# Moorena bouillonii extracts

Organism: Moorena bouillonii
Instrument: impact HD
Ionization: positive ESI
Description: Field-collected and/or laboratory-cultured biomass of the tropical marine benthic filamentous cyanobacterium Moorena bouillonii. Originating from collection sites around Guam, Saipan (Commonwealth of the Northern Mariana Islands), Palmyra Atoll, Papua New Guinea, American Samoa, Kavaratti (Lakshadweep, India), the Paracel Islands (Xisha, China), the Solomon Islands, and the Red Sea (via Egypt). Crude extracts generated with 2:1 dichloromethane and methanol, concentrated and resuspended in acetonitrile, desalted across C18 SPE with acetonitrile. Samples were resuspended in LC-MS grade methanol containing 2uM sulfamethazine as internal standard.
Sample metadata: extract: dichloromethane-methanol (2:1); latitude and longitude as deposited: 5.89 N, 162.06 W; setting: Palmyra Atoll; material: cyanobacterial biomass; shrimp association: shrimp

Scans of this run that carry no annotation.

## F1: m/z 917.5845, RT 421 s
503.241:14
504.246:5
521.253:10
552.271:21
553.272:7
565.246:18
566.246:7
579.259:46
580.266:20
581.271:6
591.258:6
606.245:11
607.256:41
608.257:14
625.223:6
639.282:77
640.284:35
641.286:8
643.229:11
799.555:13
800.559:6
857.567:11
858.562:9
859.570:5
885.555:59
886.559:38
887.563:10
917.583:100

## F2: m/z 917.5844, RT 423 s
480.249:5
503.243:13
504.242:4
521.255:9
552.272:18
553.279:8
565.244:21
566.250:7
579.260:53
580.265:26
581.267:5
591.259:5
606.247:12
607.255:41
608.257:14
625.221:7
639.282:76
640.284:32
641.292:8
643.232:12
799.554:11
800.560:6
857.559:11
858.567:13
885.557:58
886.562:40
887.565:13
917.584:100

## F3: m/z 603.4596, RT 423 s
181.063:1
291.182:30
292.187:6
293.195:1
313.266:5
319.216:2
347.214:7
348.214:2
437.199:1
600.496:1
601.394:2
601.441:11
603.460:100

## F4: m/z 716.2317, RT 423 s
73.013:9
149.021:8
167.034:9
223.047:31
225.027:17
237.065:90
238.065:15
239.063:11
266.986:7
281.040:11
284.996:26
286.001:8
299.051:43
300.051:9
341.009:14
355.061:100
356.063:31
357.060:19
359.020:54
360.021:18
361.020:9
371.093:25
372.096:11
373.084:7
429.082:36
430.084:14
431.079:8
445.119:8

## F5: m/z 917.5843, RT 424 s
503.239:12
504.245:4
521.250:9
547.234:6
552.270:23
553.273:9
565.244:15
579.259:60
580.262:28
581.267:7
591.254:7
606.246:14
607.253:40
608.258:13
625.221:7
638.281:5
639.282:79
640.285:28
641.288:6
643.231:14
799.554:9
800.558:6
857.557:10
858.568:13
885.558:54
886.560:33
887.565:13
917.584:100

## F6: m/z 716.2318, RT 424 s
149.021:8
167.033:7
223.047:20
225.026:11
237.064:83
238.064:19
239.064:10
266.986:6
281.039:10
284.997:28
285.997:6
297.072:7
299.051:42
300.051:7
301.049:7
341.009:13
355.061:100
356.062:38
357.060:18
359.020:50
360.018:14
361.018:10
371.094:29
372.093:6
373.082:6
429.083:28
430.083:12
431.080:8

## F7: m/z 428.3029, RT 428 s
134.072:8
168.035:7
169.038:1
170.033:1
181.065:1
191.092:1
285.120:1
316.170:1
318.170:1
356.206:7
357.211:3
358.207:3
359.210:1
425.289:1
426.214:1
426.326:1
428.302:100

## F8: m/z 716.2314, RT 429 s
73.014:8
149.021:8
167.035:9
223.047:20
225.027:16
237.064:89
238.065:18
239.072:8
266.987:9
281.038:9
284.997:30
285.999:8
299.051:41
300.052:10
301.048:7
341.008:16
355.061:100
356.062:34
357.059:22
359.020:57
360.020:17
361.019:11
371.092:21
372.093:9
373.082:7
429.084:27
430.083:10
431.083:7

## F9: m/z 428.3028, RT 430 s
81.038:1
123.016:1
134.072:5
135.078:1
163.089:1
168.037:6
169.038:1
170.033:2
183.045:1
197.060:1
209.059:1
235.117:1
295.141:1
316.172:1
317.178:1
356.204:6
357.212:4
358.207:3
359.211:2
425.371:1
428.302:100

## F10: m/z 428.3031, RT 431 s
123.016:1
134.071:7
135.077:1
165.068:1
168.036:6
169.037:1
179.050:1
181.063:1
237.096:1
267.103:1
295.140:1
316.171:2
318.172:1
356.208:7
357.213:3
358.207:3
359.209:1
398.298:1
425.280:1
425.370:1
426.335:1
428.302:100

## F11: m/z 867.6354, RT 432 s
597.415:19
598.419:9
599.419:6
865.621:100
867.632:53

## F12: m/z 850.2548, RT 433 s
149.022:6
167.035:8
223.047:22
225.030:9
239.079:4
281.039:7
284.997:19
297.070:9
299.049:33
300.052:9
301.051:6
341.011:11
355.061:100
356.061:34
357.057:14
358.062:4
359.020:24
360.022:8
361.019:4
371.094:36
372.092:11
373.089:11
415.028:5
429.083:19
430.083:9
431.085:4
445.115:10
446.115:5

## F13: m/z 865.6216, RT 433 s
141.103:1
153.068:1
155.084:1
190.878:2
251.189:1
291.179:2
325.230:1
576.440:1
597.414:14
598.416:9
599.424:4
600.422:1
863.560:2
865.619:100

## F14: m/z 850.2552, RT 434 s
149.021:5
167.036:7
223.047:22
225.025:7
239.082:6
266.984:7
281.039:10
284.999:13
297.071:10
298.072:5
299.050:35
300.050:9
301.049:6
341.006:8
355.062:100
356.062:35
357.060:22
359.021:30
360.021:11
361.021:5
371.094:36
372.094:13
373.086:10
415.031:5
429.082:28
430.081:10
431.083:6
445.114:15

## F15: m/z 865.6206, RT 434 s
155.084:2
190.883:2
291.186:3
563.480:1
597.411:18
598.419:7
599.425:3
600.426:2
863.606:2
865.620:100

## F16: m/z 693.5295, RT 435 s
181.064:1
190.883:7
303.130:2
313.262:1
369.180:1
469.199:1
690.500:2
691.414:1
691.474:3
691.523:3
693.530:100

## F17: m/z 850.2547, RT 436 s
149.022:5
167.034:7
223.047:21
225.027:8
239.079:5
266.985:5
281.039:9
284.997:19
285.999:5
297.070:7
299.051:36
300.051:8
301.047:5
341.009:10
355.061:100
356.062:30
357.061:18
359.020:34
360.022:10
361.020:6
371.093:32
372.095:11
373.084:7
429.083:22
430.085:8
431.083:5
445.116:11
446.116:6

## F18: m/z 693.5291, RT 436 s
173.073:1
190.883:6
251.184:1
303.132:2
396.375:1
563.473:1
690.509:1
690.607:1
691.307:1
691.433:2
691.525:3
693.529:100

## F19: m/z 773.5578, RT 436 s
167.035:2
181.063:2
211.082:3
223.043:3
283.252:2
284.997:3
291.182:13
293.187:3
299.052:3
355.062:8
357.060:2
359.022:3
505.344:5
506.352:2
517.312:5
518.321:2
585.447:11
586.452:5
771.567:7
771.610:5
773.556:100

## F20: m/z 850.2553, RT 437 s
149.021:5
223.047:19
224.048:4
225.027:7
266.987:5
281.038:8
284.997:17
285.998:4
297.071:8
299.052:36
300.051:9
301.050:6
341.010:7
355.061:100
356.062:31
357.060:17
358.059:4
359.020:34
360.021:10
361.017:7
371.093:32
372.095:8
373.088:8
415.028:4
429.083:20
430.084:8
431.080:5
445.115:10

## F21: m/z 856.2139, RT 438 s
167.037:11
223.047:15
224.050:7
281.040:11
283.034:7
284.998:18
299.053:24
300.054:9
301.051:19
355.062:45
356.061:46
357.061:51
358.059:24
359.020:16
359.053:7
360.019:11
361.020:28
362.029:7
371.095:15
372.096:16
373.090:19
374.091:7
417.023:7
429.086:10
430.086:8
431.080:10
432.082:11
856.208:100

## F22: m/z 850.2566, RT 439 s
123.014:8
190.883:6
223.048:20
225.027:9
237.063:22
239.079:11
266.983:10
281.037:10
284.996:18
297.070:11
299.052:33
300.052:17
301.046:9
341.005:6
355.062:100
356.062:30
357.063:26
359.020:31
360.028:8
371.095:40
372.096:15
373.087:20
415.030:7
429.084:27
430.085:11
445.112:12
447.114:6
847.551:8

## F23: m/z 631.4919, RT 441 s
109.073:3
123.018:4
137.034:3
150.015:3
223.047:2
224.049:2
225.032:2
235.114:2
255.112:4
284.997:3
291.184:4
307.177:2
313.263:4
319.215:12
320.219:4
321.230:5
323.172:2
329.150:2
355.063:3
374.258:3
375.240:4
571.514:2
628.455:3
628.532:5
629.368:4
629.477:6
629.544:11
631.492:100

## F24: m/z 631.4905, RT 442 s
123.016:3
181.103:3
193.066:2
195.083:3
223.048:5
225.032:3
285.001:2
291.181:2
295.143:2
297.107:2
299.052:4
311.134:2
313.265:2
319.213:24
320.220:6
321.224:2
329.146:3
355.060:3
356.064:3
374.259:5
375.244:7
376.253:3
628.437:3
628.523:4
629.356:5
629.476:10
629.548:7
631.491:100

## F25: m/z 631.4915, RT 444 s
123.091:1
151.126:1
181.062:2
197.058:2
207.081:2
239.074:1
267.108:1
296.109:1
299.054:1
313.263:7
314.269:2
319.214:22
320.221:2
321.225:2
329.153:2
357.060:2
374.260:10
375.248:5
461.395:1
543.471:1
571.508:1
628.441:3
628.493:1
628.535:3
629.377:7
629.476:5
629.536:5
631.490:100

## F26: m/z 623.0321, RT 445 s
289.932:6
290.916:4
291.927:4
331.944:9
351.953:7
353.947:4
393.964:20
413.971:11
415.967:10
455.983:17
457.979:5
475.990:21
477.986:31
540.004:83
541.009:10
558.016:28
623.032:100

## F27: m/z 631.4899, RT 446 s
116.043:3
123.015:4
179.048:1
195.126:1
197.063:2
223.047:2
223.077:1
251.112:1
285.000:1
313.154:2
313.266:4
319.215:27
320.218:5
355.060:2
356.059:2
357.053:2
374.260:17
375.247:7
376.243:2
461.399:2
572.513:1
628.484:2
629.284:1
629.377:5
629.471:8
629.511:5
629.547:5
631.492:100

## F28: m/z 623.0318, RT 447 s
269.925:4
287.937:4
289.932:6
290.916:4
331.944:11
351.952:6
352.937:4
373.959:4
393.963:18
413.972:12
415.968:12
455.983:18
457.981:4
475.990:18
477.986:28
478.986:4
540.004:80
541.008:9
558.015:25
623.032:100

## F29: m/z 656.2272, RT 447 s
181.052:3
237.064:100
238.065:18
239.062:10
311.088:6

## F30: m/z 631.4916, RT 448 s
95.059:2
109.072:2
116.045:2
123.017:2
137.034:2
181.065:2
223.046:2
223.079:2
267.107:2
284.997:2
291.180:4
295.103:2
297.071:2
299.056:3
313.261:3
319.217:23
320.219:6
347.225:2
355.061:5
357.054:2
374.258:24
375.248:9
461.405:2
628.523:4
629.325:2
629.483:12
631.493:100

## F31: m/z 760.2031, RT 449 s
73.015:5
167.035:3
223.047:75
224.047:12
225.027:21
266.988:6
281.038:22
282.039:4
284.997:24
297.071:11
299.051:71
300.051:17
301.049:12
341.011:8
355.061:100
356.063:43
357.059:22
358.060:4
359.019:23
360.022:8
371.093:31
372.094:14
373.091:9
429.085:17
430.080:10
431.081:5
756.536:4
758.572:5

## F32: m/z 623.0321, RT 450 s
125.965:4
269.924:4
289.932:5
291.928:4
331.944:10
351.951:8
353.947:6
391.969:4
393.964:21
395.960:5
413.970:12
415.967:11
455.983:15
457.977:6
475.990:21
477.986:34
478.985:4
540.004:89
541.005:10
558.015:30
623.031:100

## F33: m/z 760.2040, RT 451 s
73.013:4
167.034:4
223.047:60
224.048:15
225.027:20
266.984:5
281.039:18
282.039:6
283.037:5
284.999:15
286.000:7
297.072:12
299.050:66
300.051:14
301.047:9
341.008:6
355.061:100
356.062:33
357.061:19
359.020:21
360.021:7
371.093:30
372.093:10
373.086:9
429.082:21
430.084:9
431.078:5
445.117:4

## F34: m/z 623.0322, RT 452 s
125.966:4
269.923:4
287.935:4
289.932:6
331.944:10
351.952:8
352.935:4
373.957:5
393.964:21
395.961:4
413.970:13
415.965:11
455.984:16
457.976:6
475.989:21
477.986:35
478.983:5
540.004:94
541.008:10
558.015:32
623.031:100

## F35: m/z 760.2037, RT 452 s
73.013:5
223.048:70
224.049:11
225.027:22
226.027:5
266.985:7
281.040:20
282.041:7
284.997:24
285.998:6
297.073:15
299.051:74
300.050:21
301.049:12
341.006:8
355.062:100
356.063:36
357.058:19
359.020:20
360.021:8
361.018:6
371.093:40
372.092:10
373.083:9
429.083:21
430.084:9
431.083:7
757.558:5

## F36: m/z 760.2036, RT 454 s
223.047:60
224.047:15
225.027:23
226.028:5
266.984:8
281.039:18
282.041:6
285.000:24
285.998:7
297.071:17
299.051:75
300.052:18
301.046:10
341.010:5
355.062:100
356.064:34
357.060:23
358.060:4
359.019:19
360.018:6
371.094:30
372.095:11
373.087:6
429.082:20
430.084:11
431.081:7
445.117:4
757.564:5

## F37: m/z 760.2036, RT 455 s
223.048:70
224.047:14
225.028:25
226.022:5
266.986:7
281.040:18
282.040:6
284.997:22
285.998:9
286.995:5
297.071:12
299.051:71
300.052:20
301.048:13
341.009:8
355.061:100
356.062:40
357.061:24
358.059:7
359.023:25
360.021:9
371.095:35
372.093:15
373.077:7
429.080:21
430.084:6
431.082:5
757.561:10

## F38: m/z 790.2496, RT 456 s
149.021:12
167.033:9
221.067:9
223.047:22
225.027:9
237.065:89
238.064:21
239.061:10
239.083:8
281.040:20
284.996:25
297.072:8
299.050:59
300.053:12
311.090:9
341.011:9
355.061:100
356.062:46
357.059:22
359.019:48
360.021:13
361.020:13
371.091:28
372.097:17
373.081:10
429.084:38
430.084:23
445.116:13

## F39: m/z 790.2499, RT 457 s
147.042:5
167.036:5
223.047:21
225.027:8
226.028:5
237.063:68
238.067:14
239.069:5
281.040:7
284.998:22
285.998:5
299.052:39
300.053:14
301.049:7
341.009:10
355.062:100
356.060:36
357.058:19
359.021:36
360.020:17
361.018:9
371.094:26
372.095:14
373.070:8
415.036:6
429.083:25
430.082:11
445.114:9

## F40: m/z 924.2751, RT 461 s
167.034:4
223.047:22
224.047:5
225.027:7
239.081:6
281.040:9
284.996:16
297.071:7
299.049:34
300.051:11
301.052:5
341.009:9
355.061:100
356.063:34
357.059:22
358.061:5
359.019:27
360.023:12
361.018:8
371.094:48
372.094:18
373.091:11
429.084:33
430.083:14
431.081:13
432.080:4
445.112:16
446.121:6

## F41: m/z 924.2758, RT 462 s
149.023:6
167.035:5
223.047:22
225.027:7
239.079:7
281.040:10
284.997:19
297.071:10
299.050:43
300.051:11
341.010:14
355.061:100
356.062:37
357.061:23
358.060:5
359.021:42
360.018:12
361.020:8
371.093:53
372.094:17
373.085:15
415.029:6
429.083:41
430.084:19
431.084:12
445.117:20
446.114:6
447.109:5

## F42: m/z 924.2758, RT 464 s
167.034:9
223.047:19
224.047:4
225.028:5
239.080:6
281.038:10
284.996:11
297.071:8
299.050:34
300.051:6
301.048:5
341.008:10
355.061:100
356.063:34
357.060:20
358.058:5
359.020:32
360.019:11
361.017:7
371.093:45
372.093:13
373.090:11
415.030:5
429.083:33
430.083:18
431.082:8
445.115:13
446.114:8

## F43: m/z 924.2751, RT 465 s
149.021:6
167.035:10
223.046:13
225.029:6
239.079:4
281.039:10
284.997:14
297.072:4
299.050:36
300.050:9
301.047:4
342.013:5
343.009:4
355.062:100
356.062:24
357.059:13
359.020:32
360.020:9
361.016:10
371.093:42
372.096:10
373.085:6
429.083:36
430.085:10
431.087:7
445.114:15
446.116:7
503.106:5

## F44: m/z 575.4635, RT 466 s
123.016:6
177.070:4
181.063:5
195.084:3
221.099:4
253.087:3
263.111:3
297.115:3
313.148:3
317.199:3
319.213:64
320.220:11
325.150:3
347.252:7
489.238:3
535.267:7
572.464:9
572.509:12
572.578:13
573.284:3
573.348:3
573.454:16
573.570:6
575.466:100

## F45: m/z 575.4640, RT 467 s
123.015:6
177.066:3
181.062:7
193.064:3
195.079:6
197.061:6
223.079:5
281.089:4
319.214:46
320.218:12
535.260:3
572.486:5
572.580:9
573.298:6
573.371:6
573.452:11
573.589:6
575.465:100

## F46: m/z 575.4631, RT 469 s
123.016:4
207.081:3
255.111:3
317.200:3
319.216:50
320.221:11
535.262:7
572.512:3
572.579:12
573.398:3
573.446:9
573.485:12
573.580:8
575.467:100

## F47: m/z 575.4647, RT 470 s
123.014:5
181.066:3
223.087:3
251.074:3
317.199:4
319.213:57
320.219:13
572.518:3
572.577:12
573.309:3
573.348:4
573.403:8
573.441:9
573.474:8
573.521:4
573.571:6
575.466:100

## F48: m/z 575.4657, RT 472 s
123.014:8
191.010:3
209.062:3
297.115:2
319.215:52
320.216:8
321.219:2
572.499:3
572.580:18
573.304:4
573.414:4
573.460:8
573.577:4
575.464:100

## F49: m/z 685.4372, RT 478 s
685.437:100

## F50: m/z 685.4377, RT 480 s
685.437:100

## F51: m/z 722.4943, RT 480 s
495.263:12
496.265:3
551.327:13
552.330:5
607.390:10
608.395:5
663.457:5
664.457:4
685.438:100
686.441:26
